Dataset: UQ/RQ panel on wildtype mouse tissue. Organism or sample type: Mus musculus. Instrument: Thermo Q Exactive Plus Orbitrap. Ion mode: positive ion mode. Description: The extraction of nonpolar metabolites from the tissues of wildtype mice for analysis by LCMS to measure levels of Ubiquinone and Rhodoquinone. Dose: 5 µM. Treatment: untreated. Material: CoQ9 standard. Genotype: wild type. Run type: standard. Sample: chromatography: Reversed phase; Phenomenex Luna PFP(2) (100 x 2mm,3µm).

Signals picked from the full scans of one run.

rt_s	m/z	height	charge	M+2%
510	967.690	1.3e4	-	-
510	942.711	1.1e4	-	-
510	809.585	1.1e4	-	-
510	947.695	1.8e4	-	-
510	811.575	1.6e4	-	-
510	757.456	1.3e4	-	-
510	792.597	1.2e4	-	-
510	631.557	1.1e4	-	-
510	969.723	1.1e4	-	-
510	864.666	1.0e4	-	-
510	872.742	1.0e4	-	-
510	863.652	1.6e4	-	-
510	729.410	1.6e4	-	-
510	953.722	1.4e4	-	-
510	788.600	1.4e4	-	-
510	801.608	1.4e4	-	-
510	757.580	1.2e4	-	-
511	951.699	2.4e4	-	-
511	750.527	1.5e4	-	-
511	945.718	1.4e4	-	-
511	675.489	1.1e4	-	-
511	703.403	2.0e4	-	-
511	841.695	1.7e4	-	-
511	819.591	1.1e4	-	-
511	916.692	1.8e4	-	-
511	903.657	1.6e4	-	-
511	783.599	1.0e4	-	-
511	707.485	1.0e4	-	-
511	811.567	1.6e4	-	-
511	855.640	1.5e4	-	-
511	649.455	1.7e4	-	-
511	617.469	1.1e4	-	-
511	682.485	1.0e4	-	-
512	619.436	1.8e4	-	-
512	890.677	1.8e4	-	-
512	871.743	1.7e4	1	-
512	748.550	1.2e4	-	-
512	952.715	1.1e4	-	-
512	967.710	1.1e4	-	-
512	902.724	1.1e4	-	-
512	737.539	1.9e4	-	-
512	703.405	1.6e4	-	-
512	857.657	1.5e4	-	-
512	638.605	2.2e4	-	-
512	737.547	2.0e4	-	-
512	941.737	1.9e4	-	-
512	838.623	1.3e4	-	-
512	800.589	1.2e4	-	-
512	829.620	1.1e4	-	-
513	880.638	1.8e4	-	-
513	813.608	1.6e4	-	-
513	629.488	1.4e4	-	-
513	761.571	1.1e4	-	-
513	673.493	1.0e4	-	-
513	783.594	1.0e4	-	-
513	707.482	1.1e4	-	-
513	757.592	1.1e4	-	-
513	755.568	1.0e4	-	-
513	659.511	1.0e4	-	-
513	927.705	2.2e4	-	-
513	925.706	2.2e4	-	-
513	871.736	2.2e4	-	-
513	887.687	2.0e4	-	-
513	647.471	2.0e4	-	-
513	863.657	1.7e4	-	-
513	801.594	1.7e4	1	48
513	799.585	1.5e4	-	-
513	840.662	1.5e4	-	-
513	819.600	1.3e4	1	-
513	655.490	1.3e4	-	-
513	614.480	1.1e4	-	-
513	827.608	1.1e4	-	-
513	731.549	1.0e4	-	-
513	673.507	1.2e4	-	-
513	949.693	2.0e4	-	-
513	633.456	1.1e4	-	-
514	729.408	1.4e4	-	-
514	813.611	1.2e4	-	-
514	619.431	1.6e4	-	-
514	839.664	1.5e4	-	-
514	710.511	1.4e4	-	-
514	730.563	1.3e4	-	-
514	661.502	1.3e4	-	-
514	841.691	1.8e4	-	-
514	929.684	1.7e4	-	-
514	614.490	1.5e4	-	-
514	855.649	1.4e4	-	-
514	757.580	1.1e4	-	-
514	924.762	2.4e4	-	-
514	925.698	2.3e4	-	-
514	941.722	2.2e4	-	-
514	703.403	2.0e4	1	-
514	932.682	2.0e4	-	-
514	951.704	1.9e4	-	-
514	799.573	1.5e4	-	-
514	657.503	1.4e4	-	-
514	675.496	1.3e4	-	-
514	864.654	1.3e4	-	-
514	965.714	1.1e4	-	-
514	796.544	1.1e4	-	-
